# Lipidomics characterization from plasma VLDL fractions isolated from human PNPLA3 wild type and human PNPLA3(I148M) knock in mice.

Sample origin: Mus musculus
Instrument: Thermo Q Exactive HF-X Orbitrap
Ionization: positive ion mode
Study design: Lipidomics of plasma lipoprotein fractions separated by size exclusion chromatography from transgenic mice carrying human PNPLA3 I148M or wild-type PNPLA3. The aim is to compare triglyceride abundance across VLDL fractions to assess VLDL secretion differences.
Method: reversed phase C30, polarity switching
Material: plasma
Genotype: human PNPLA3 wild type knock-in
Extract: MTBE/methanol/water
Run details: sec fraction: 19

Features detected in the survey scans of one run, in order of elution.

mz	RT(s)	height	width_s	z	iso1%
283.2244	1489	4.6e5	147	-	-
437.1934	1489	4.4e5	112	-	-
610.5955	1489	3.1e5	5	-	-
1029.0147	1489	3.0e5	43	-	-
337.1600	1489	2.9e5	12	-	-
266.1475	1489	2.8e5	14	-	-
215.1755	1489	2.7e5	5	-	-
219.0856	1489	2.6e5	7	-	-
325.1981	1489	2.5e5	15	-	-
291.2536	1489	2.4e5	6	-	-
409.3119	1490	4.9e5	142	-	-
1097.1131	1490	4.3e5	128	-	-
1066.1299	1490	2.6e5	9	-	-
1007.0477	1490	2.6e5	12	-	-
686.4393	1490	2.6e5	7	-	-
390.2978	1491	3.9e5	144	-	-
771.6718	1491	3.3e5	17	-	-
723.5146	1491	3.1e5	23	-	-
211.1806	1491	3.0e5	11	-	-
798.7201	1491	2.7e5	10	-	-
680.6386	1491	2.4e5	5	-	-
566.5401	1492	3.0e5	9	-	-
925.9769	1492	3.0e5	15	-	-
650.6352	1492	2.8e5	8	-	-
248.1868	1492	2.6e5	8	-	-
293.1969	1492	2.3e5	5	-	-
240.1083	1493	2.7e5	21	-	-
817.8182	1493	2.6e5	4	-	-
701.5828	1493	2.2e5	13	-	-
551.2407	1494	5.0e5	133	-	-
540.4477	1494	3.3e5	26	-	-
207.1493	1494	2.6e5	6	-	-
469.3933	1494	2.4e5	5	-	-
582.5644	1494	2.3e5	15	-	-
227.1003	1495	4.8e5	47	-	-
620.5987	1495	3.9e5	23	-	-
735.6379	1495	3.3e5	10	-	-
645.6297	1495	2.9e5	17	-	-
406.2930	1495	2.9e5	26	-	-
214.0896	1495	2.9e5	35	-	-
594.5718	1495	2.7e5	4	-	-
1026.0625	1495	4.9e5	8	-	-
1037.0929	1495	4.1e5	43	-	-
1072.9430	1495	3.5e5	12	-	-
227.1867	1495	3.4e5	24	-	-
265.2022	1495	3.2e5	5	-	-
664.6441	1495	3.0e5	18	-	-
571.4612	1495	2.7e5	14	-	-
255.1449	1495	2.4e5	9	-	-
1085.0770	1496	4.5e5	28	-	-
633.6318	1496	3.4e5	23	-	-
791.6899	1496	3.1e5	50	-	-
272.9696	1496	2.9e5	26	-	-
1140.1360	1496	2.9e5	10	-	-
202.1436	1496	2.4e5	6	-	-
267.1564	1496	2.4e5	9	-	-
1124.1405	1497	4.5e5	30	1	75
1010.0686	1497	3.6e5	43	-	-
494.4774	1497	3.1e5	10	-	-
266.1474	1497	2.8e5	7	-	-
295.2127	1498	3.0e5	16	-	-
1152.1708	1498	3.0e5	22	-	-
806.8153	1498	2.8e5	12	-	-
239.0802	1498	2.8e5	23	-	-
313.1166	1499	3.7e5	18	-	-
1007.0453	1499	2.8e5	5	-	-
202.1381	1499	2.5e5	17	-	-
269.1604	1500	3.2e5	41	-	-
739.7036	1500	3.1e5	12	-	-
259.1401	1500	2.9e5	24	-	-
755.6771	1500	2.5e5	6	-	-
419.3152	1500	2.5e5	14	-	-
1112.1058	1501	3.9e5	18	-	-
1105.1927	1501	3.7e5	59	-	-
717.7242	1501	3.2e5	23	-	-
787.6883	1501	4.6e5	71	-	-
1156.1535	1501	4.0e5	10	-	-
830.7098	1501	3.2e5	6	-	-
995.0739	1501	3.1e5	20	-	-
319.2841	1501	3.0e5	21	-	-
747.5232	1502	6.4e5	147	-	-
1182.1850	1502	4.8e5	21	-	-
556.4423	1502	4.3e5	55	-	-
1065.1239	1502	3.0e5	18	-	-
341.1114	1502	3.0e5	25	-	-
518.2598	1502	2.8e5	21	-	-
1126.1205	1503	7.9e5	182	1	88
213.1961	1503	7.8e5	218	-	-
1022.1048	1503	6.8e5	147	-	-
201.1597	1503	4.2e5	35	-	-
955.9535	1503	4.0e5	22	-	-
645.6657	1503	3.7e5	28	-	-
354.3366	1503	3.6e5	11	-	-
999.0353	1503	3.2e5	14	-	-
939.0116	1503	2.9e5	49	-	-
325.1982	1503	2.6e5	11	-	-
311.1825	1503	2.6e5	10	-	-
689.6932	1503	2.4e5	5	-	-
669.6266	1504	6.0e5	140	-	-
744.6743	1504	4.1e5	78	-	-
